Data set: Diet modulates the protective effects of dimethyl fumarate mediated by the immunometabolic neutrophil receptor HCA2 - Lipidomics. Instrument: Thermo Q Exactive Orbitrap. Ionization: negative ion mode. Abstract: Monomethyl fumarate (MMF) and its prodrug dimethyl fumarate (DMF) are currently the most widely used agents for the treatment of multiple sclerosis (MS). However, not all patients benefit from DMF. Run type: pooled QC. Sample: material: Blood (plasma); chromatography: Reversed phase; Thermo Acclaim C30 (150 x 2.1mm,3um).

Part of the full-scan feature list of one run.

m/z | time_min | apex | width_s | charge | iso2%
1169.5885 | 13.30 | 7.4e4 | 15 | 1 | -
1018.6052 | 13.30 | 5.7e4 | 17 | 1 | -
844.5518 | 13.30 | 5.1e4 | 11 | - | -
1086.5940 | 13.30 | 5.0e4 | 15 | 1 | -
1402.5299 | 13.30 | 4.6e4 | 35 | - | -
848.5969 | 13.30 | 4.5e4 | 15 | - | -
916.5813 | 13.30 | 4.3e4 | 24 | - | -
1305.5645 | 13.30 | 3.8e4 | 15 | - | -
1212.5852 | 13.30 | 3.1e4 | 14 | - | -
767.4468 | 13.33 | 1.5e5 | 10 | 1 | 35
777.4753 | 13.33 | 9.2e4 | 10 | 1 | -
1334.5418 | 13.33 | 5.9e4 | 39 | - | -
622.5229 | 13.33 | 4.8e4 | 12 | - | -
632.5525 | 13.33 | 4.1e4 | 10 | - | -
744.5597 | 13.37 | 3.8e5 | 14 | 1 | -
757.4182 | 13.37 | 1.3e5 | 12 | 1 | 65
649.5431 | 13.37 | 6.6e4 | 14 | 1 | -
880.5364 | 13.37 | 4.3e4 | 12 | - | -
715.4759 | 13.37 | 3.7e4 | 10 | - | -
635.5084 | 13.37 | 3.0e4 | 19 | - | -
812.5479 | 13.40 | 8.7e4 | 12 | 1 | -
948.5229 | 13.40 | 3.8e4 | 12 | - | -
1470.5180 | 13.40 | 3.2e4 | 17 | - | -
547.9604 | 13.40 | 3.1e4 | 96 | - | -
1016.5136 | 13.40 | 3.0e4 | 19 | - | -
1536.8838 | 13.44 | 3.3e4 | 12 | 1 | -
838.6025 | 13.46 | 2.8e5 | 14 | 1 | -
1468.8973 | 13.46 | 1.9e5 | 12 | 1 | 37
1456.8970 | 13.46 | 8.5e4 | 14 | 1 | 39
906.5905 | 13.46 | 6.8e4 | 14 | 1 | -
1381.8656 | 13.46 | 4.4e4 | 14 | 1 | 43
974.5796 | 13.46 | 3.7e4 | 14 | 1 | -
1042.5695 | 13.46 | 3.1e4 | 12 | - | -
806.6573 | 13.49 | 2.5e5 | 13 | 1 | 14
842.6343 | 13.49 | 2.2e5 | 13 | 1 | 29
869.6534 | 13.49 | 1.1e5 | 15 | 1 | -
1494.9132 | 13.52 | 9.7e4 | 13 | 1 | 42
920.6511 | 13.52 | 9.5e4 | 13 | 1 | 21
868.6505 | 13.52 | 7.1e4 | 25 | - | -
812.5871 | 13.52 | 6.0e4 | 14 | 1 | -
786.5714 | 13.57 | 1.8e5 | 15 | 1 | -
529.4658 | 13.57 | 9.5e4 | 11 | 1 | -
854.5589 | 13.57 | 4.2e4 | 11 | 1 | -
525.4346 | 13.57 | 3.8e4 | 18 | 1 | -
1034.7431 | 13.65 | 4.0e4 | 12 | 1 | -
609.5615 | 13.68 | 2.7e5 | 10 | 1 | 9
563.5555 | 13.68 | 2.2e5 | 12 | 1 | 9
626.5520 | 13.68 | 1.3e5 | 10 | 1 | 9
599.5327 | 13.68 | 1.0e5 | 10 | 1 | 35
930.5910 | 13.68 | 9.0e4 | 15 | 1 | 17
998.5789 | 13.68 | 5.2e4 | 19 | 1 | -
677.5498 | 13.68 | 3.8e4 | 10 | - | -
1066.5666 | 13.71 | 3.8e4 | 19 | 1 | -
648.3686 | 13.71 | 3.0e4 | 9 | - | -
1176.5244 | 13.77 | 3.4e4 | 14 | - | -
904.5746 | 13.80 | 1.5e5 | 14 | 1 | -
826.6473 | 13.80 | 1.3e5 | 14 | 1 | 15
875.6917 | 13.80 | 1.1e5 | 16 | 1 | 17
890.6342 | 13.80 | 8.7e4 | 19 | 1 | -
972.5627 | 13.80 | 8.4e4 | 14 | 1 | -
1040.5503 | 13.80 | 6.7e4 | 14 | 1 | -
816.6175 | 13.80 | 5.2e4 | 14 | 1 | 24
1108.5377 | 13.80 | 4.8e4 | 14 | 1 | 23
1646.9825 | 13.80 | 3.0e4 | 12 | 1 | 58
943.6792 | 13.80 | 2.9e4 | 16 | 1 | -
780.6405 | 13.83 | 8.6e4 | 12 | 1 | 17
870.6261 | 13.83 | 3.9e4 | 19 | 1 | -
754.5807 | 13.83 | 3.8e4 | 12 | 1 | -
911.6536 | 13.86 | 2.3e5 | 16 | 1 | 15
979.6413 | 13.86 | 1.4e5 | 16 | 1 | 18
783.6430 | 13.86 | 1.4e5 | 16 | 1 | 14
1672.8599 | 13.86 | 1.3e5 | 13 | 1 | 40
1183.6038 | 13.86 | 5.2e4 | 18 | 1 | -
1319.5786 | 13.86 | 3.3e4 | 18 | 1 | -
960.9148 | 13.86 | 3.2e4 | 11 | 2 | -
1387.5672 | 13.86 | 3.0e4 | 16 | 1 | -
1550.8990 | 13.86 | 2.9e4 | 11 | 1 | -
888.6841 | 13.89 | 2.7e5 | 11 | 1 | 16
1604.8708 | 13.89 | 2.7e5 | 13 | 1 | 45
878.6550 | 13.89 | 1.1e5 | 11 | 1 | 45
1047.6293 | 13.89 | 1.1e5 | 16 | 1 | 18
956.6721 | 13.89 | 9.7e4 | 11 | 1 | -
1115.6165 | 13.89 | 8.1e4 | 16 | 1 | 20
610.5821 | 13.89 | 7.4e4 | 10 | 1 | -
656.5877 | 13.89 | 5.2e4 | 10 | 1 | -
1008.7274 | 13.89 | 5.2e4 | 11 | 1 | -
1740.8495 | 13.89 | 5.1e4 | 13 | 1 | 43
1251.5897 | 13.89 | 4.8e4 | 16 | 1 | -
905.6740 | 13.89 | 4.4e4 | 11 | 1 | -
926.9198 | 13.89 | 4.3e4 | 10 | 2 | -
892.9262 | 13.89 | 3.3e4 | 13 | 2 | -
1024.6599 | 13.89 | 3.3e4 | 10 | - | -
762.5702 | 13.89 | 2.9e4 | 18 | 1 | -
925.6686 | 13.91 | 3.0e4 | 16 | 1 | -
857.6815 | 13.94 | 7.9e4 | 28 | - | -
1452.9024 | 13.94 | 3.3e4 | 12 | 1 | -
695.5518 | 13.99 | 2.9e4 | 12 | - | -
788.5871 | 14.01 | 2.0e5 | 15 | 1 | 16
778.5819 | 14.01 | 2.0e5 | 12 | 1 | 13
849.6769 | 14.01 | 5.5e4 | 15 | 1 | -
828.5978 | 14.01 | 4.7e4 | 12 | 1 | -
846.5704 | 14.01 | 4.1e4 | 12 | 1 | -
856.5746 | 14.01 | 3.8e4 | 14 | 1 | -
873.6804 | 14.01 | 2.9e4 | 17 | 1 | -
1500.9241 | 14.04 | 7.5e4 | 14 | 1 | 43
820.6141 | 14.04 | 4.0e4 | 23 | - | -
864.6185 | 14.07 | 7.6e4 | 30 | 1 | -
852.6396 | 14.09 | 6.4e4 | 12 | 1 | 41
1265.8194 | 14.09 | 3.0e4 | 12 | 1 | -
816.6634 | 14.12 | 2.5e5 | 12 | - | -
862.6703 | 14.12 | 1.3e5 | 12 | 1 | 16
868.6498 | 14.12 | 9.0e4 | 29 | 1 | 11
930.6585 | 14.12 | 5.7e4 | 12 | 1 | -
752.5660 | 14.12 | 4.2e4 | 14 | 1 | -
817.6502 | 14.16 | 2.6e5 | 20 | 1 | 15
802.4892 | 14.16 | 5.4e4 | 135 | - | -
757.6275 | 14.16 | 5.0e4 | 22 | 1 | -
1089.6047 | 14.16 | 3.1e4 | 20 | 1 | -
812.5872 | 14.19 | 2.0e5 | 14 | 1 | -
953.6293 | 14.19 | 5.0e4 | 20 | 1 | -
1021.6175 | 14.19 | 3.7e4 | 23 | 1 | -
537.9037 | 14.19 | 3.4e4 | 91 | - | -
802.5822 | 14.21 | 3.6e5 | 11 | 1 | -
870.5705 | 14.21 | 8.7e4 | 11 | 1 | 20
938.5593 | 14.21 | 4.9e4 | 11 | 1 | 26
880.5749 | 14.21 | 4.5e4 | 12 | 1 | -
1006.5456 | 14.21 | 4.0e4 | 11 | 1 | 34
1186.5685 | 14.21 | 3.3e4 | 19 | 1 | -
1074.5313 | 14.21 | 2.8e4 | 11 | 1 | 35
884.6451 | 14.24 | 1.8e5 | 21 | 1 | 26
914.6173 | 14.24 | 8.5e4 | 21 | 1 | 17
668.5197 | 14.24 | 4.9e4 | 131 | - | -
1050.5926 | 14.24 | 4.6e4 | 18 | 1 | -
952.6339 | 14.24 | 3.9e4 | 16 | - | -
906.5908 | 14.27 | 1.7e5 | 13 | 1 | 19
1042.5667 | 14.27 | 8.7e4 | 13 | 1 | 24
982.6052 | 14.27 | 5.8e4 | 18 | 1 | 19
908.6475 | 14.27 | 5.5e4 | 16 | 1 | -
1178.5421 | 14.27 | 5.0e4 | 13 | 1 | 23
1118.5806 | 14.27 | 4.0e4 | 21 | 1 | -
869.6849 | 14.27 | 2.9e4 | 16 | 1 | -
840.6627 | 14.30 | 1.6e5 | 11 | 1 | 15
892.6498 | 14.30 | 1.5e5 | 21 | 1 | -
974.5785 | 14.30 | 1.0e5 | 13 | 1 | 20
794.6571 | 14.30 | 8.7e4 | 11 | 1 | 18
1110.5534 | 14.30 | 6.4e4 | 13 | 1 | 26
830.6353 | 14.30 | 5.0e4 | 10 | 1 | -
1246.5295 | 14.30 | 3.6e4 | 13 | 1 | 28
786.6073 | 14.30 | 3.6e4 | 21 | - | -
960.6377 | 14.30 | 3.4e4 | 20 | 1 | -
872.6891 | 14.32 | 3.0e5 | 12 | 1 | 18
826.6832 | 14.32 | 2.0e5 | 14 | 1 | 16
734.5009 | 14.32 | 1.1e5 | 168 | 1 | -
910.6604 | 14.32 | 1.0e5 | 19 | - | -
940.6773 | 14.32 | 8.3e4 | 12 | 1 | 17
1225.8224 | 14.32 | 4.3e4 | 18 | 1 | -
889.6792 | 14.32 | 4.0e4 | 12 | 1 | -
864.6611 | 14.32 | 3.5e4 | 16 | - | -
866.6334 | 14.40 | 1.3e5 | 16 | 1 | -
311.2032 | 14.40 | 6.7e4 | 15 | 1 | -
848.5851 | 14.40 | 5.9e4 | 12 | 1 | -
466.9408 | 14.40 | 5.6e4 | 30 | - | -
378.1554 | 14.40 | 5.5e4 | 17 | 1 | -
616.9315 | 14.40 | 4.4e4 | 13 | - | -
841.6166 | 14.40 | 4.0e4 | 18 | - | -
942.8574 | 14.40 | 3.6e4 | 19 | - | -
592.4621 | 14.40 | 3.6e4 | 14 | 1 | -
698.8780 | 14.40 | 3.6e4 | 49 | - | -
918.8137 | 14.40 | 3.5e4 | 17 | - | -
816.8353 | 14.40 | 3.4e4 | 15 | - | -
664.8882 | 14.40 | 3.1e4 | 18 | - | -
741.8679 | 14.40 | 3.0e4 | 54 | - | -
716.8470 | 14.40 | 3.0e4 | 46 | - | -
1028.4365 | 14.40 | 3.0e4 | 74 | - | -
656.8894 | 14.44 | 3.2e5 | 19 | 1 | 4
780.5958 | 14.44 | 3.0e5 | 12 | 1 | 12
724.8773 | 14.44 | 2.5e5 | 22 | 1 | -
602.9173 | 14.44 | 1.8e5 | 38 | 1 | -
670.9052 | 14.44 | 1.5e5 | 19 | 1 | -
792.8654 | 14.44 | 1.4e5 | 18 | 1 | -
293.1771 | 14.44 | 1.3e5 | 15 | 1 | -
452.9254 | 14.44 | 1.3e5 | 38 | - | -
534.9289 | 14.44 | 1.2e5 | 51 | - | -
738.8929 | 14.44 | 1.2e5 | 17 | 1 | -
578.8725 | 14.44 | 1.1e5 | 53 | - | -
646.8609 | 14.44 | 1.1e5 | 36 | - | -
714.8489 | 14.44 | 9.2e4 | 44 | - | -
860.8532 | 14.44 | 8.9e4 | 16 | - | -
510.8842 | 14.44 | 8.5e4 | 83 | - | -
806.8808 | 14.44 | 8.1e4 | 29 | 1 | -
394.8923 | 14.44 | 7.8e4 | 13 | - | -
692.3852 | 14.44 | 7.3e4 | 10 | - | -
928.8419 | 14.44 | 7.3e4 | 15 | - | -
565.4420 | 14.44 | 7.2e4 | 12 | 1 | 41
384.9372 | 14.44 | 6.8e4 | 13 | - | -
782.8365 | 14.44 | 6.8e4 | 33 | - | -
582.8837 | 14.44 | 6.5e4 | 11 | - | -
666.8445 | 14.44 | 6.1e4 | 19 | - | -
680.8599 | 14.44 | 5.7e4 | 14 | - | -
850.8251 | 14.44 | 5.7e4 | 18 | - | -
874.8689 | 14.44 | 5.3e4 | 27 | - | -
612.8721 | 14.44 | 4.7e4 | 26 | - | -
892.4600 | 14.44 | 4.6e4 | 81 | 1 | -
605.8922 | 14.44 | 4.5e4 | 83 | - | -
650.8722 | 14.44 | 4.4e4 | 27 | - | -
960.4480 | 14.44 | 4.1e4 | 76 | 1 | -
660.8764 | 14.44 | 4.0e4 | 44 | - | -
824.4726 | 14.44 | 4.0e4 | 76 | - | -
592.8884 | 14.44 | 4.0e4 | 46 | - | -
796.8525 | 14.44 | 3.8e4 | 22 | - | -
916.5734 | 14.44 | 3.8e4 | 12 | 1 | -
734.4110 | 14.44 | 3.7e4 | 10 | - | -
728.8643 | 14.44 | 3.7e4 | 46 | - | -
694.8690 | 14.44 | 3.6e4 | 11 | - | -
748.8480 | 14.44 | 3.6e4 | 16 | - | -
580.8700 | 14.44 | 3.6e4 | 52 | - | -
1010.8430 | 14.44 | 3.5e4 | 13 | - | -
996.8294 | 14.44 | 3.4e4 | 15 | - | -
596.8995 | 14.44 | 3.4e4 | 12 | - | -
630.8900 | 14.44 | 3.4e4 | 52 | - | -
820.8959 | 14.44 | 3.3e4 | 10 | - | -
514.8964 | 14.44 | 3.3e4 | 84 | - | -
766.8657 | 14.44 | 3.0e4 | 23 | - | -
528.9120 | 14.44 | 3.0e4 | 44 | - | -
326.1893 | 14.44 | 3.0e4 | 18 | - | -
784.8331 | 14.44 | 2.9e4 | 12 | - | -
934.6217 | 14.44 | 2.9e4 | 12 | - | -
830.8456 | 14.44 | 2.9e4 | 13 | - | -
1096.4238 | 14.44 | 2.9e4 | 52 | - | -
679.3826 | 14.47 | 2.0e5 | 10 | 1 | 27
710.3655 | 14.47 | 1.8e5 | 10 | 1 | 31
689.4121 | 14.47 | 1.5e5 | 10 | 1 | -
720.3945 | 14.47 | 1.4e5 | 10 | 1 | -
734.4467 | 14.47 | 1.4e5 | 10 | 1 | -
814.6462 | 14.47 | 1.2e5 | 14 | 1 | -
663.3722 | 14.47 | 9.3e4 | 10 | 1 | -
792.6179 | 14.47 | 9.0e4 | 21 | 1 | -
659.3342 | 14.47 | 8.4e4 | 10 | - | -
724.4179 | 14.47 | 7.4e4 | 10 | 1 | 44
598.8568 | 14.47 | 7.0e4 | 19 | - | -
734.8322 | 14.47 | 6.4e4 | 13 | - | -
682.3561 | 14.47 | 6.0e4 | 10 | - | -
754.5798 | 14.47 | 5.9e4 | 13 | 1 | -
673.4004 | 14.47 | 5.0e4 | 8 | - | -
700.3370 | 14.47 | 4.9e4 | 10 | - | -
530.8683 | 14.47 | 3.9e4 | 22 | - | -
702.3341 | 14.47 | 3.9e4 | 9 | - | -
653.3436 | 14.47 | 3.6e4 | 8 | - | -
408.9083 | 14.47 | 3.6e4 | 13 | - | -
802.8202 | 14.47 | 3.5e4 | 24 | - | -
621.3778 | 14.47 | 3.3e4 | 8 | - | -
554.8390 | 14.47 | 3.0e4 | 11 | - | -
486.8518 | 14.47 | 3.0e4 | 8 | - | -
352.8552 | 14.47 | 3.0e4 | 21 | - | -
846.6734 | 14.51 | 2.9e5 | 10 | 1 | 14
836.6446 | 14.51 | 8.5e4 | 10 | 1 | 40
768.6405 | 14.51 | 7.1e4 | 14 | 1 | -
1550.8987 | 14.51 | 4.6e4 | 10 | 1 | -
1482.9124 | 14.54 | 2.4e5 | 12 | 1 | 43
800.6674 | 14.54 | 2.2e5 | 10 | 1 | 13
728.5652 | 14.54 | 1.7e5 | 13 | 1 | -
911.6550 | 14.54 | 1.6e5 | 23 | 1 | -
783.6429 | 14.54 | 1.0e5 | 18 | 1 | -
979.6421 | 14.54 | 8.9e4 | 20 | 1 | -
914.6620 | 14.54 | 5.7e4 | 12 | 1 | -
1115.6175 | 14.54 | 5.2e4 | 23 | 1 | 22
766.5446 | 14.54 | 4.1e4 | 12 | - | -
1470.9112 | 14.54 | 4.0e4 | 9 | - | -
1251.5912 | 14.54 | 3.2e4 | 23 | - | -
513.4345 | 14.54 | 2.9e4 | 7 | 1 | -
862.6028 | 14.56 | 9.0e4 | 13 | 1 | -
1047.6293 | 14.56 | 6.5e4 | 20 | 1 | -
1183.6055 | 14.56 | 3.9e4 | 21 | 1 | -
796.5537 | 14.56 | 3.5e4 | 13 | 1 | -
814.6029 | 14.61 | 3.3e5 | 15 | 1 | 17
872.5864 | 14.61 | 9.8e4 | 13 | 1 | 15
882.5907 | 14.61 | 7.3e4 | 15 | 1 | 15
498.7870 | 14.61 | 6.3e4 | 19 | - | -
512.8025 | 14.61 | 6.0e4 | 18 | - | -
940.5749 | 14.61 | 5.9e4 | 13 | 1 | -
1016.7332 | 14.61 | 4.8e4 | 11 | 1 | -
950.5783 | 14.61 | 4.5e4 | 11 | 1 | -
1076.5502 | 14.61 | 3.4e4 | 11 | 1 | -
1008.5631 | 14.63 | 4.3e4 | 13 | 1 | -
1018.5665 | 14.63 | 3.1e4 | 13 | 1 | -
895.6675 | 14.66 | 6.4e4 | 22 | - | -
818.6318 | 14.75 | 1.6e5 | 27 | 1 | 13
846.5664 | 14.75 | 1.5e5 | 13 | 1 | -
894.6639 | 14.75 | 1.2e5 | 27 | - | -
914.5549 | 14.75 | 9.0e4 | 10 | 1 | -
1050.5297 | 14.75 | 5.1e4 | 8 | - | -
1469.5639 | 14.79 | 1.9e5 | 23 | 1 | -
1537.5531 | 14.79 | 1.2e5 | 23 | 1 | -
1191.5974 | 14.79 | 8.4e4 | 18 | 1 | -
1483.5843 | 14.79 | 8.4e4 | 21 | - | -
1391.5465 | 14.79 | 8.0e4 | 23 | 1 | 71
1415.5933 | 14.79 | 8.0e4 | 24 | 1 | -
824.6647 | 14.79 | 7.2e4 | 10 | 1 | -
1459.5348 | 14.79 | 6.6e4 | 24 | 1 | 71
1357.5589 | 14.79 | 4.9e4 | 15 | - | -
1411.5327 | 14.79 | 4.8e4 | 21 | - | -
1337.5734 | 14.79 | 4.1e4 | 20 | - | -
344.9995 | 14.79 | 3.8e4 | 132 | - | -
1333.5875 | 14.83 | 3.8e5 | 20 | 1 | 28
1051.6104 | 14.83 | 3.2e5 | 18 | 1 | 47
1119.5968 | 14.83 | 2.5e5 | 20 | 1 | 53
1071.5938 | 14.83 | 2.4e5 | 17 | 1 | 37
1139.5815 | 14.83 | 2.4e5 | 17 | 1 | 37
1007.6664 | 14.83 | 2.3e5 | 15 | 1 | -
1187.5851 | 14.83 | 2.3e5 | 18 | 1 | 42
1401.5763 | 14.83 | 2.2e5 | 23 | 1 | 33
2010.2874 | 14.83 | 2.1e5 | 13 | 1 | 68
1211.6296 | 14.83 | 1.9e5 | 18 | 1 | 23
1143.6416 | 14.83 | 1.8e5 | 18 | 1 | 21
1207.5693 | 14.83 | 1.8e5 | 15 | 1 | 36
1275.5549 | 14.83 | 1.7e5 | 15 | 1 | 24
942.6537 | 14.83 | 1.7e5 | 15 | 1 | -
2146.2621 | 14.83 | 1.4e5 | 13 | 1 | 67
1279.6178 | 14.83 | 1.3e5 | 18 | 1 | 27
1093.5781 | 14.83 | 1.3e5 | 13 | - | -
1347.6043 | 14.83 | 1.1e5 | 21 | 1 | -
987.6351 | 14.83 | 1.0e5 | 15 | 1 | -
1259.5819 | 14.83 | 8.9e4 | 16 | - | -
1123.6087 | 14.83 | 8.4e4 | 18 | 1 | -
1796.2979 | 14.83 | 8.1e4 | 14 | 1 | -
1932.2747 | 14.83 | 7.5e4 | 17 | 1 | 102
936.6327 | 14.83 | 6.5e4 | 16 | 1 | -
2137.2335 | 14.83 | 6.4e4 | 18 | - | -
686.4254 | 14.83 | 6.2e4 | 23 | - | -
872.6398 | 14.83 | 6.2e4 | 12 | - | -
1221.5850 | 14.83 | 5.9e4 | 17 | 1 | -
1375.2572 | 14.83 | 5.9e4 | 12 | - | -
1105.8545 | 14.83 | 5.3e4 | 10 | - | -
2020.2447 | 14.83 | 5.1e4 | 10 | - | -
1173.8426 | 14.83 | 4.8e4 | 13 | - | -
1551.5661 | 14.83 | 4.7e4 | 24 | - | -
1479.5182 | 14.83 | 4.6e4 | 27 | 1 | -
1077.6083 | 14.83 | 4.3e4 | 15 | - | -
1138.5835 | 14.83 | 4.3e4 | 15 | - | -
1157.6701 | 14.83 | 4.2e4 | 15 | - | -
472.8341 | 14.83 | 4.0e4 | 18 | - | -
409.3112 | 14.83 | 3.1e4 | 14 | - | -
1241.8297 | 14.83 | 3.0e4 | 15 | - | -
842.6294 | 14.83 | 2.8e4 | 25 | - | -
1003.6067 | 14.87 | 3.8e5 | 15 | 1 | 38
983.6225 | 14.87 | 3.5e5 | 18 | 1 | 44
1942.2994 | 14.87 | 3.3e5 | 13 | 1 | 56
939.6803 | 14.87 | 3.2e5 | 17 | 1 | 11
1075.6548 | 14.87 | 2.5e5 | 18 | 1 | 18
874.6671 | 14.87 | 2.5e5 | 15 | 1 | -
857.7631 | 14.87 | 2.3e5 | 15 | - | -
1025.5878 | 14.87 | 1.9e5 | 15 | - | -
1010.6402 | 14.87 | 1.8e5 | 15 | 1 | -
2078.2700 | 14.87 | 1.8e5 | 13 | 1 | 52
1078.6261 | 14.87 | 1.7e5 | 17 | 1 | -
2295.5736 | 14.87 | 1.6e5 | 10 | 1 | 90
1686.8686 | 14.87 | 1.6e5 | 12 | 1 | -
840.6588 | 14.87 | 1.5e5 | 8 | - | -
1255.5710 | 14.87 | 1.5e5 | 21 | 1 | 50
857.6081 | 14.87 | 1.4e5 | 15 | - | -
1146.6144 | 14.87 | 1.3e5 | 20 | 1 | -
1017.6218 | 14.87 | 1.3e5 | 15 | 1 | -
293.1757 | 14.87 | 1.2e5 | 21 | - | -
1272.2713 | 14.87 | 1.1e5 | 8 | 2 | -
1214.6025 | 14.87 | 1.0e5 | 20 | 1 | -
1170.2911 | 14.87 | 1.0e5 | 8 | 2 | -
1238.7799 | 14.87 | 9.9e4 | 10 | - | -
1055.6209 | 14.87 | 9.8e4 | 18 | 1 | -
920.6771 | 14.87 | 9.0e4 | 16 | 1 | -
1340.7614 | 14.87 | 8.9e4 | 10 | - | -
2214.2397 | 14.87 | 7.9e4 | 17 | 1 | -
2283.2293 | 14.87 | 7.8e4 | 12 | - | -
1153.5980 | 14.87 | 7.5e4 | 13 | - | -
1282.5876 | 14.87 | 6.7e4 | 29 | 1 | -
1343.5421 | 14.87 | 6.3e4 | 18 | 1 | 79
1418.5617 | 14.87 | 6.2e4 | 27 | - | -
1865.2874 | 14.87 | 6.1e4 | 14 | 1 | -
2070.2411 | 14.87 | 5.8e4 | 17 | - | -
798.6020 | 14.87 | 5.7e4 | 22 | - | -
1405.5635 | 14.87 | 5.3e4 | 18 | - | -
1595.5048 | 14.87 | 5.2e4 | 24 | - | -
1165.9916 | 14.87 | 5.1e4 | 41 | - | -
714.4573 | 14.87 | 4.8e4 | 13 | - | -
1486.5515 | 14.87 | 4.4e4 | 20 | - | -
467.4475 | 14.87 | 3.3e4 | 14 | - | -
730.5766 | 14.92 | 2.6e5 | 14 | 1 | -
664.5900 | 14.92 | 1.3e5 | 11 | 1 | -
618.5840 | 14.92 | 1.1e5 | 9 | - | -
1466.9057 | 14.92 | 8.4e4 | 9 | 1 | -
1002.6066 | 14.92 | 6.6e4 | 16 | - | -
658.3947 | 14.92 | 5.9e4 | 18 | - | -
1070.5926 | 14.92 | 5.6e4 | 15 | - | -
1327.5697 | 14.92 | 4.8e4 | 16 | 1 | -
1289.5715 | 14.92 | 4.5e4 | 18 | - | -
1085.6103 | 14.92 | 4.3e4 | 15 | - | -
798.5659 | 14.92 | 4.2e4 | 9 | - | -
971.6552 | 14.92 | 3.2e4 | 17 | - | -
806.6105 | 14.96 | 1.3e5 | 12 | 1 | -
1323.5599 | 14.96 | 9.2e4 | 23 | 1 | 87
1605.5401 | 14.96 | 7.4e4 | 24 | - | -
